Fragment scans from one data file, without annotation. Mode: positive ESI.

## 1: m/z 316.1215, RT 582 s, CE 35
137.060 = 32
209.045 = 26
211.097 = 27
236.165 = 61
239.128 = 29
257.048 = 53
257.102 = 30
272.082 = 51
293.059 = 32
298.110 = 100

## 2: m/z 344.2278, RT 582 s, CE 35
327.110 = 100
328.074 = 3
328.083 = 3

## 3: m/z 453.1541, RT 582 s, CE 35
277.056 = 26
277.076 = 51
281.069 = 44
281.089 = 86
317.112 = 22
365.158 = 37
365.187 = 64
373.130 = 22
409.144 = 100
435.159 = 20

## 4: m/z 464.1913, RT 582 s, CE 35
199.068 = 41
199.079 = 100
200.071 = 5
200.083 = 10
288.112 = 3
375.090 = 19
375.120 = 33
376.124 = 3
407.168 = 5
407.204 = 8

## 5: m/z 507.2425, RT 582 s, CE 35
248.096 = 4
265.105 = 100
266.108 = 5
266.126 = 14
463.060 = 3
463.102 = 5
463.258 = 4
489.038 = 4
489.083 = 7
489.239 = 4

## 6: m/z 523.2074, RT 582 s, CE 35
305.126 = 19
322.130 = 100
323.157 = 19
418.216 = 73
436.247 = 21
461.225 = 24
479.192 = 24
480.240 = 25
505.170 = 56
506.154 = 22

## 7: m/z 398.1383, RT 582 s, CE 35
221.079 = 4
222.075 = 3
222.112 = 9
223.060 = 4
223.094 = 13
269.939 = 4
318.845 = 4
349.085 = 5
381.112 = 100
382.115 = 13

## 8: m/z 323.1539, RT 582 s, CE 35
114.066 = 3
131.053 = 5
192.081 = 7
193.108 = 100
194.112 = 6
279.043 = 4
294.895 = 7
299.856 = 4
306.047 = 5
317.866 = 4

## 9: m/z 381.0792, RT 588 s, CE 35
181.004 = 7
181.014 = 18
204.094 = 6
204.106 = 14
205.052 = 100
205.076 = 6
205.088 = 14
337.079 = 6
337.105 = 12
363.081 = 6

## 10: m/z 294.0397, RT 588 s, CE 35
170.092 = 8
234.007 = 36
250.050 = 20
250.191 = 6
252.018 = 100
253.021 = 6
268.060 = 13
270.028 = 40
276.121 = 5
294.040 = 20

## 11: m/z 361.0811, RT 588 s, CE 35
245.060 = 20
245.076 = 44
245.135 = 14
252.025 = 25
275.078 = 15
301.046 = 14
301.068 = 67
317.078 = 57
317.102 = 100
319.046 = 14

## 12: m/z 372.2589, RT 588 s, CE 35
327.149 = 100
328.102 = 10

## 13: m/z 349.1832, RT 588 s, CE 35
120.082 = 17
166.089 = 18
261.138 = 12
286.209 = 29
305.087 = 18
305.144 = 51
305.166 = 100
321.060 = 13
321.084 = 31
332.135 = 20

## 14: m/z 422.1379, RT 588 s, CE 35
241.064 = 23
246.112 = 13
247.058 = 6
247.094 = 34
247.130 = 14
301.118 = 100
302.122 = 10
308.158 = 8
361.121 = 12
379.025 = 99

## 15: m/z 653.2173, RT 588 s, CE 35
338.114 = 100
338.135 = 5

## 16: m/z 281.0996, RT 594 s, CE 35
134.096 = 100
150.077 = 22
189.034 = 17
210.128 = 25
211.136 = 48
236.128 = 15
237.110 = 43
258.035 = 8
261.071 = 12
263.089 = 17

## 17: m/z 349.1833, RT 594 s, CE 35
174.056 = 50
249.114 = 26
249.129 = 86
288.973 = 79
291.091 = 26
305.166 = 100
325.969 = 31
325.993 = 89
331.139 = 23
343.982 = 47

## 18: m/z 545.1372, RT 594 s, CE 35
223.026 = 15
248.098 = 5
289.039 = 5
318.126 = 4
352.074 = 5
374.147 = 5
392.159 = 5
424.133 = 5
470.081 = 100
471.126 = 4

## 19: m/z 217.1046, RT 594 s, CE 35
115.021 = 36
172.133 = 51
176.000 = 22
176.972 = 84
194.011 = 24
194.974 = 100
194.997 = 31
198.149 = 38
199.112 = 36
200.128 = 23

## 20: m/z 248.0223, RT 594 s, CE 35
126.021 = 13
167.999 = 100

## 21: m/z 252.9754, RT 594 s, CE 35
161.018 = 8
173.018 = 100
174.022 = 5
189.013 = 4
208.097 = 6
212.092 = 8
224.980 = 13
235.096 = 6
235.133 = 10
236.092 = 17

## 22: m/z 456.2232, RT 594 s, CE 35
274.040 = 28
280.118 = 28
280.191 = 52
281.064 = 27
314.058 = 28
341.066 = 27
358.048 = 100
376.054 = 32
387.123 = 41
413.103 = 25

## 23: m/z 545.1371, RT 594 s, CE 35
298.040 = 4
318.126 = 3
352.075 = 4
374.147 = 4
424.133 = 3
453.115 = 3
470.081 = 5
470.123 = 100
470.157 = 6
471.126 = 8

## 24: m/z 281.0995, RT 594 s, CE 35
134.096 = 100
150.077 = 32
210.128 = 24
211.135 = 52
236.128 = 28
237.110 = 51
238.003 = 44
258.035 = 28
262.108 = 12
263.090 = 20

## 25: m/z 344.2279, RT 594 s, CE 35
168.014 = 5
327.186 = 100

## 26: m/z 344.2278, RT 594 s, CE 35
327.143 = 100
327.148 = 36
328.109 = 27

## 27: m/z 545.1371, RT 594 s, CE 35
289.040 = 4
318.126 = 3
352.075 = 4
374.148 = 4
392.159 = 3
424.133 = 3
453.115 = 3
470.124 = 100
470.157 = 6
471.126 = 11

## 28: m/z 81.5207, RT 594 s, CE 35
56.965 = 12
61.007 = 7
70.013 = 43
79.018 = 100

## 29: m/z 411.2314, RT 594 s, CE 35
235.095 = 10
235.108 = 7
236.091 = 6
327.202 = 25
331.064 = 18
331.949 = 6
332.067 = 5
368.228 = 100
369.231 = 12
387.865 = 6

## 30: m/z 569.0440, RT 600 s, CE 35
489.061 = 65
489.107 = 100
489.142 = 6
490.063 = 9
490.110 = 15

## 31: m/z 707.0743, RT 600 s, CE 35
431.188 = 69
477.754 = 33
491.751 = 100
492.252 = 45
600.273 = 32
615.602 = 28
615.936 = 28
680.303 = 32
680.637 = 26
685.363 = 57

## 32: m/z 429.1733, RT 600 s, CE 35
253.106 = 27
253.141 = 100
254.059 = 17
309.082 = 41
319.152 = 12
332.044 = 12
339.155 = 18
383.101 = 17
401.111 = 17
411.165 = 55

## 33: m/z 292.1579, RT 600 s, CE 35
85.029 = 8
103.058 = 85
130.086 = 5
131.053 = 13
133.032 = 4
163.079 = 5
230.139 = 10
233.084 = 100
234.088 = 6
268.997 = 5

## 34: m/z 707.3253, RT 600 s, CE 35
431.188 = 74
477.754 = 32
491.751 = 100
492.252 = 48
600.273 = 40
615.600 = 26
615.935 = 25
680.302 = 29
680.636 = 27
685.362 = 62

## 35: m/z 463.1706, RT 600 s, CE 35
167.073 = 29
182.096 = 100
183.100 = 9
269.129 = 5
287.088 = 7
287.139 = 48
288.123 = 11
288.142 = 5
288.196 = 7
419.040 = 5

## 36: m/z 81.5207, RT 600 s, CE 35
56.965 = 13
61.007 = 7
70.013 = 43
79.018 = 100

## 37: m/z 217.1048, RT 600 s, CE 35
115.021 = 28
172.133 = 27
176.972 = 55
194.011 = 26
194.982 = 54
198.149 = 23
199.112 = 31
200.165 = 100
208.014 = 28
212.985 = 60

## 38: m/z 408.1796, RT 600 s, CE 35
166.064 = 4
194.085 = 5
210.092 = 6
233.069 = 3
233.085 = 6
360.142 = 5
360.171 = 9
372.141 = 7
390.151 = 100
391.186 = 12

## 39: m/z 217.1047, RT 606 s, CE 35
176.972 = 33
193.990 = 32
194.011 = 20
194.974 = 35
198.113 = 21
199.111 = 22
200.165 = 30
208.014 = 20
212.984 = 100
213.007 = 35

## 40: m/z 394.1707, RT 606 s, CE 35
109.103 = 25
137.098 = 42
165.085 = 83
166.097 = 16
341.107 = 100
342.111 = 12
342.138 = 21
359.146 = 29
360.121 = 8
360.149 = 14

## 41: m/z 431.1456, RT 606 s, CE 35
284.064 = 9
301.092 = 100
301.108 = 19
302.095 = 7
329.088 = 9
357.056 = 6
357.084 = 11
383.138 = 10
413.114 = 28
414.154 = 6

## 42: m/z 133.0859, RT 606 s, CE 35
86.096 = 25
89.060 = 100
91.054 = 9
97.028 = 4
105.070 = 35
113.964 = 12
114.055 = 5
115.087 = 4
115.964 = 4
116.070 = 4

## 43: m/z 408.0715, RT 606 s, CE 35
231.063 = 4
290.081 = 3
306.040 = 25
307.043 = 3
349.184 = 4
350.077 = 3
351.074 = 23
364.082 = 100
365.085 = 11
391.194 = 4

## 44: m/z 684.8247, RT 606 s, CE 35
300.155 = 58
470.224 = 43
535.250 = 100
567.277 = 100
568.280 = 25
583.777 = 41
586.927 = 25
632.304 = 59
675.819 = 62
676.321 = 24

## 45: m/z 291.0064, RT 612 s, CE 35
103.060 = 10
233.077 = 9
233.092 = 8
247.008 = 30
247.025 = 29
249.971 = 18
267.981 = 100
269.003 = 9
273.005 = 10
286.011 = 10

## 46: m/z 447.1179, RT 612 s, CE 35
254.059 = 13
271.079 = 23
271.143 = 14
331.974 = 13
350.168 = 25
367.060 = 25
403.038 = 11
419.122 = 15
430.091 = 100
431.093 = 14

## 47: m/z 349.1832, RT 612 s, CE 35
146.060 = 5
174.055 = 32
305.157 = 6
314.066 = 5
332.076 = 100
349.183 = 49

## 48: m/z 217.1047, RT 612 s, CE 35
157.076 = 100
158.060 = 41
174.102 = 13
176.972 = 14
189.091 = 13
198.113 = 20
199.096 = 22
199.112 = 18
200.128 = 15
217.107 = 15

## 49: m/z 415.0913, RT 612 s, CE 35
239.096 = 27
257.076 = 26
285.073 = 33
299.067 = 42
299.089 = 72
311.066 = 27
311.090 = 45
327.086 = 100
355.054 = 30
397.095 = 39

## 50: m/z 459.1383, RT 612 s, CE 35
217.032 = 7
265.095 = 8
283.106 = 100
283.151 = 4
284.109 = 11
284.128 = 4
361.950 = 5
402.051 = 5
415.055 = 13
435.872 = 8

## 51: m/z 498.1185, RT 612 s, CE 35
259.075 = 28
321.076 = 17
334.107 = 16
410.139 = 28
423.086 = 23
452.947 = 13
454.128 = 100
454.962 = 12
455.132 = 15
481.091 = 19

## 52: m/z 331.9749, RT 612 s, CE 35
174.055 = 13
234.008 = 15
252.018 = 51
253.022 = 4
270.029 = 18
275.110 = 28
291.006 = 5
313.964 = 22
314.085 = 5
331.975 = 100

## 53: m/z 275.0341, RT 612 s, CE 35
196.029 = 7
196.040 = 5
196.118 = 5
217.111 = 7
234.000 = 63
235.003 = 5
252.009 = 100
253.013 = 8
253.030 = 9
270.038 = 6

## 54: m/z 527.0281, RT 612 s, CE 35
331.975 = 42
332.978 = 3
349.985 = 18
429.060 = 100
430.064 = 14

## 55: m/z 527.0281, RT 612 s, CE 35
331.975 = 38
332.978 = 3
349.985 = 20
429.060 = 100
430.064 = 14

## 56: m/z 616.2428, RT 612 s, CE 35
255.174 = 12
283.169 = 6
301.180 = 20
351.162 = 8
407.229 = 10
422.200 = 10
440.210 = 100
441.213 = 12
536.926 = 10
598.232 = 6

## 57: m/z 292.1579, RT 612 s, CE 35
85.029 = 7
103.058 = 82
130.086 = 4
131.053 = 13
133.032 = 5
163.079 = 5
230.139 = 7
233.084 = 100
234.088 = 6
269.991 = 5

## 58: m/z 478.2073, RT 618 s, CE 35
181.068 = 3
213.083 = 100
214.099 = 5
389.137 = 2

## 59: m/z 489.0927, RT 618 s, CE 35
312.116 = 96
313.120 = 29
313.162 = 7
390.903 = 29
391.909 = 9
429.060 = 100
430.064 = 16
444.180 = 7
471.057 = 6
471.142 = 8

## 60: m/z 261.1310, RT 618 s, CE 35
170.049 = 74
182.076 = 50
182.086 = 56
219.997 = 31
238.021 = 47
238.036 = 43
243.126 = 48
243.142 = 40
244.110 = 100
244.126 = 99

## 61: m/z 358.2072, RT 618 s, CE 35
103.040 = 3
133.088 = 4
235.109 = 4
235.123 = 9
295.163 = 3
295.184 = 5
323.156 = 4
323.180 = 30
324.184 = 5
342.168 = 100

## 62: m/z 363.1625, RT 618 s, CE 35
305.183 = 100
306.044 = 12

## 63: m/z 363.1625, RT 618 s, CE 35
305.138 = 100
305.987 = 3
306.046 = 3

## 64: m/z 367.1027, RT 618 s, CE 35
190.086 = 2
191.070 = 100
191.118 = 4
192.074 = 9
192.102 = 4
234.008 = 4
252.018 = 5
253.152 = 2
293.070 = 2
324.111 = 3

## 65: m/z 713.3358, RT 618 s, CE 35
300.155 = 100
422.203 = 34
470.224 = 45
563.761 = 56
567.277 = 93
592.272 = 96
612.288 = 59
660.814 = 41
689.325 = 44
704.330 = 68

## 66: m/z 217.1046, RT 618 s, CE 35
165.971 = 3
176.002 = 3
176.986 = 6
193.990 = 20
194.974 = 100
198.113 = 4
199.018 = 13
199.112 = 4
206.998 = 4
212.984 = 20

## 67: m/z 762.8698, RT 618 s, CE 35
300.164 = 34
424.198 = 43
424.235 = 71
521.244 = 41
521.293 = 63
567.245 = 47
567.302 = 96
691.375 = 100
692.378 = 42
737.384 = 46

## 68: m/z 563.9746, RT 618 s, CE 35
346.986 = 12
364.997 = 9
426.943 = 8
444.954 = 15
466.007 = 100
467.008 = 52
485.018 = 41
489.943 = 6
503.029 = 5
507.953 = 10

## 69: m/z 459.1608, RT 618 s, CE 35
223.096 = 100
224.100 = 9
283.105 = 55
283.129 = 6
283.152 = 7
284.109 = 6
381.118 = 6
399.129 = 10
415.053 = 6
432.005 = 7

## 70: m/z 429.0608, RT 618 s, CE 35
234.007 = 10
252.018 = 67
270.029 = 28
291.029 = 26
309.039 = 18
328.049 = 6
354.029 = 62
355.031 = 8
372.039 = 100
373.042 = 12

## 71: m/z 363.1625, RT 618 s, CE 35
305.150 = 100

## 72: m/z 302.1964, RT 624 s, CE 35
81.071 = 43
99.081 = 64
141.094 = 22
145.053 = 7
159.106 = 17
243.115 = 100
244.118 = 7
244.134 = 7
286.059 = 22
286.079 = 21

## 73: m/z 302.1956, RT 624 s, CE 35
79.056 = 8
81.071 = 13
141.094 = 22
145.053 = 7
159.106 = 17
243.115 = 98
243.131 = 100
244.118 = 7
244.134 = 7
286.059 = 6

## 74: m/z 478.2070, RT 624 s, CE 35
213.083 = 41
213.096 = 100
214.099 = 9
348.151 = 3
348.178 = 5
461.269 = 3

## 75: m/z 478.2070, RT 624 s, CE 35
212.996 = 100
214.012 = 10

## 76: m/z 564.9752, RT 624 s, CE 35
346.986 = 23
364.997 = 18
426.943 = 19
444.954 = 32
466.007 = 39
467.008 = 100
468.009 = 15
485.018 = 94
489.943 = 14
507.954 = 22

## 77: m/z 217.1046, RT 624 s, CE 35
172.133 = 33
176.972 = 8
189.102 = 8
194.974 = 41
194.996 = 6
198.113 = 11
199.111 = 12
200.092 = 6
200.128 = 15
212.984 = 100

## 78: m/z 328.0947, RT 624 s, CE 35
133.088 = 32
177.116 = 9
206.051 = 44
206.062 = 100
224.065 = 11
242.076 = 8
265.046 = 8
283.183 = 11
284.104 = 13
328.096 = 17

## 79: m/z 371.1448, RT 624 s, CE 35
149.110 = 58
177.106 = 100
195.056 = 15
195.068 = 24
196.109 = 25
196.124 = 85
341.165 = 28
341.191 = 51
353.145 = 22
354.040 = 14

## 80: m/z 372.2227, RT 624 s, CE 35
133.088 = 2
195.117 = 5
196.124 = 10
235.123 = 3
295.184 = 2
323.156 = 5
323.180 = 8
341.165 = 100
342.195 = 16

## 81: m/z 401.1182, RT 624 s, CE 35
211.039 = 12
255.067 = 11
299.096 = 100
341.165 = 15
341.192 = 27
345.136 = 14
345.163 = 23
361.138 = 48
383.121 = 10
385.184 = 12

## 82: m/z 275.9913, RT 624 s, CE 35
196.034 = 100
197.038 = 6

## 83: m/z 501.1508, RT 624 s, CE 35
210.076 = 6
256.060 = 8
302.066 = 27
325.191 = 14
351.086 = 6
426.027 = 17
426.118 = 100
427.122 = 15
457.064 = 20
482.976 = 7

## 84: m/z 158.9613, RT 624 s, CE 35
55.935 = 8
96.961 = 68
98.987 = 7
114.971 = 100
117.070 = 10
117.960 = 8
124.967 = 7
131.086 = 6
131.118 = 19
158.961 = 35

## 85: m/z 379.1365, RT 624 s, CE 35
201.116 = 10
201.128 = 24
203.072 = 14
204.055 = 32
204.068 = 77
229.124 = 18
277.103 = 91
321.116 = 43
321.141 = 100
379.141 = 13

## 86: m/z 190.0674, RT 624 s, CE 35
139.052 = 14
152.059 = 8
161.065 = 100
168.054 = 10

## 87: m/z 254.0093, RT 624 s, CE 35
173.953 = 100
174.935 = 3

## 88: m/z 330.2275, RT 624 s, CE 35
109.103 = 33
123.119 = 28
133.103 = 54
151.114 = 65
253.133 = 47
253.150 = 100
290.019 = 21
307.000 = 18
308.008 = 15
308.031 = 23

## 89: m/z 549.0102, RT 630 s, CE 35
353.957 = 100
354.960 = 7
371.967 = 19
373.089 = 32
420.007 = 10
451.043 = 40
452.047 = 5
469.043 = 6
530.060 = 7
532.075 = 11

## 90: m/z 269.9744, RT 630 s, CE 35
182.027 = 29
206.013 = 24
206.081 = 15
208.028 = 31
224.023 = 70
226.039 = 100
227.012 = 34
251.126 = 18
252.033 = 18
269.974 = 55

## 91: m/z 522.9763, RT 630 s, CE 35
442.997 = 63
443.036 = 100
443.067 = 6
461.006 = 3
461.048 = 5

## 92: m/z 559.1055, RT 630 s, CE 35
437.047 = 100
478.168 = 12
479.172 = 8

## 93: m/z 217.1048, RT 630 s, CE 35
193.984 = 32
193.996 = 38
194.980 = 100
194.991 = 30
195.002 = 26
199.012 = 14
199.024 = 16
207.004 = 11
212.978 = 14
212.991 = 16

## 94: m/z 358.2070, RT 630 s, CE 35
134.062 = 18
225.992 = 18
226.006 = 40
227.014 = 33
340.030 = 20
340.057 = 37
341.028 = 17
341.054 = 29
342.168 = 58
342.195 = 100

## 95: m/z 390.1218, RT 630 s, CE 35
215.130 = 3
310.151 = 100

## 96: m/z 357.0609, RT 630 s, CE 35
122.027 = 28
146.027 = 7
163.123 = 12
164.038 = 90
180.066 = 7
180.102 = 13
181.084 = 16
194.031 = 13
228.018 = 100
341.181 = 14

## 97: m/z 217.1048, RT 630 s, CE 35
176.977 = 15
193.984 = 31
193.996 = 38
194.968 = 32
194.979 = 43
195.003 = 15
211.994 = 15
212.978 = 25
212.991 = 100
213.014 = 37

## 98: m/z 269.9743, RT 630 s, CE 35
97.991 = 4
182.027 = 4
206.012 = 13
206.081 = 4
208.028 = 18
224.023 = 4
226.039 = 5
227.012 = 6
251.164 = 3
269.974 = 100

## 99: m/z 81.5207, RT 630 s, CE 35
56.965 = 100
70.013 = 11
79.019 = 70

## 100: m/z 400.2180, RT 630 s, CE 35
225.110 = 13
279.144 = 33
309.154 = 38
321.076 = 9
343.013 = 9
355.037 = 7
355.160 = 100
356.044 = 8
356.163 = 8
382.024 = 9
